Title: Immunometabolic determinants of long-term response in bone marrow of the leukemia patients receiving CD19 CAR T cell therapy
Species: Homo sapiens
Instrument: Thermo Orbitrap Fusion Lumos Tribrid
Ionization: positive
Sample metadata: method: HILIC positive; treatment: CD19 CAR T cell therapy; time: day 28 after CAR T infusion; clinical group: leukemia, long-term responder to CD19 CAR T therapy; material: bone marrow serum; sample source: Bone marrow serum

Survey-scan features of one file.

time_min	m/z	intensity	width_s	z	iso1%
7.33	463.0148	9.0e5	6	-	-
7.33	381.0121	8.8e5	6	-	-
7.33	336.9863	7.6e5	5	-	-
7.33	389.0401	5.5e5	3	-	-
7.34	108.2505	8.4e5	7	-	-
7.34	87.7513	7.9e5	7	-	-
7.34	104.9868	7.5e5	7	-	-
7.34	217.0063	6.2e5	6	-	-
7.35	638.0123	1.8e6	6	2	41
7.35	720.0145	1.7e6	6	-	-
7.35	87.7497	9.9e5	6	-	-
7.35	108.2525	8.6e5	7	-	-
7.35	418.9893	7.8e5	7	-	-
7.35	500.9920	7.5e5	7	-	-
7.35	264.3215	5.9e5	5	-	-
7.35	146.0189	5.0e5	5	-	-
7.36	257.1626	1.3e6	10	-	-
7.36	283.0141	7.9e5	7	-	-
7.36	228.0218	7.4e5	7	-	-
7.36	128.7513	7.2e5	5	-	-
7.36	75.4459	4.7e5	7	-	-
7.37	763.0213	8.3e5	7	-	-
7.38	251.9889	1.5e6	2	-	-
7.38	415.9954	1.3e6	2	-	-
7.38	126.0219	9.5e5	2	-	-
7.39	269.0301	1.6e6	8	-	-
7.40	389.0408	6.3e5	2	-	-
7.41	297.9887	1.1e6	5	-	-
7.41	116.9923	8.9e5	3	-	-
7.41	133.9825	6.8e5	5	-	-
7.43	72.0808	3.3e5	20	-	-
7.43	217.0062	1.6e5	3	-	-
7.44	162.0501	7.4e5	5	-	-
7.44	580.1156	5.9e5	3	-	-
7.44	335.1096	4.4e5	3	-	-
7.44	406.0441	3.3e5	4	-	-
7.44	662.1187	2.1e5	3	-	-
7.45	292.9600	1.0e6	5	-	-
7.45	416.1098	1.0e6	4	-	-
7.45	498.1123	1.0e6	5	-	-
7.45	226.9881	7.3e5	3	-	-
7.45	104.9881	7.3e5	7	-	-
7.45	374.9626	6.9e5	3	-	-
7.45	326.0562	6.9e5	4	-	-
7.45	408.9605	5.9e5	4	-	-
7.45	456.9655	5.5e5	2	-	-
7.45	490.9629	4.5e5	3	-	-
7.45	526.9877	4.0e5	2	-	-
7.45	246.9508	3.8e5	3	-	-
7.45	326.9572	3.4e5	5	-	-
7.45	538.9686	3.3e5	3	-	-
7.45	448.9784	3.2e5	2	-	-
7.45	488.0466	3.0e5	2	-	-
7.45	171.1036	2.7e5	4	-	-
7.45	124.0733	1.9e5	9	-	-
7.46	256.0169	1.8e6	4	-	-
7.46	420.0232	1.3e6	3	-	-
7.46	502.0261	9.0e5	3	-	-
7.46	366.9755	5.5e5	4	-	-
7.46	584.0294	5.2e5	3	-	-
7.46	104.9869	3.7e5	7	-	-
7.46	195.9957	3.3e5	3	-	-
7.46	98.0576	2.0e5	9	-	-
7.46	81.1343	1.6e5	13	-	-
7.47	186.9871	1.1e6	8	-	-
7.47	519.0258	1.4e6	3	-	-
7.47	601.0288	6.8e5	3	-	-
7.47	341.2662	2.5e5	30	-	-
7.49	166.0167	9.5e5	3	-	-
7.49	332.0324	6.6e5	2	-	-
7.49	204.1229	2.8e5	5	-	-
7.49	162.9978	6.5e5	3	-	-
7.49	184.9800	5.8e5	3	-	-
7.49	262.0382	4.1e5	2	-	-
7.49	336.1160	2.5e5	3	-	-
7.49	246.9635	2.4e5	3	-	-
7.49	76.0757	2.3e5	4	-	-
7.49	418.1193	2.1e5	3	-	-
7.49	228.9974	2.1e5	3	-	-
7.49	204.9791	1.6e5	2	-	-
7.50	266.9831	5.1e5	3	-	-
7.50	284.0198	2.4e5	2	-	-
7.50	186.9797	1.9e5	5	-	-
7.52	284.9725	1.4e6	14	1	9
7.52	244.9541	1.2e6	5	-	-
7.52	761.0159	1.2e6	3	-	-
7.52	324.0408	6.0e5	5	-	-
7.52	366.9754	6.0e5	5	-	-
7.52	498.1123	4.6e5	5	-	-
7.52	355.2630	4.4e5	2	-	-
7.52	202.9693	4.3e5	19	-	-
7.52	373.2737	3.8e5	2	-	-
7.52	433.0393	3.5e5	4	-	-
7.52	408.3084	3.5e5	16	-	-
7.52	179.0792	3.2e5	4	-	-
7.52	300.1208	3.1e5	26	-	-
7.52	638.9985	2.1e5	4	-	-
7.52	297.9885	1.7e5	10	-	-
7.52	277.0890	1.6e5	2	-	-
7.53	556.9954	4.8e5	5	-	-
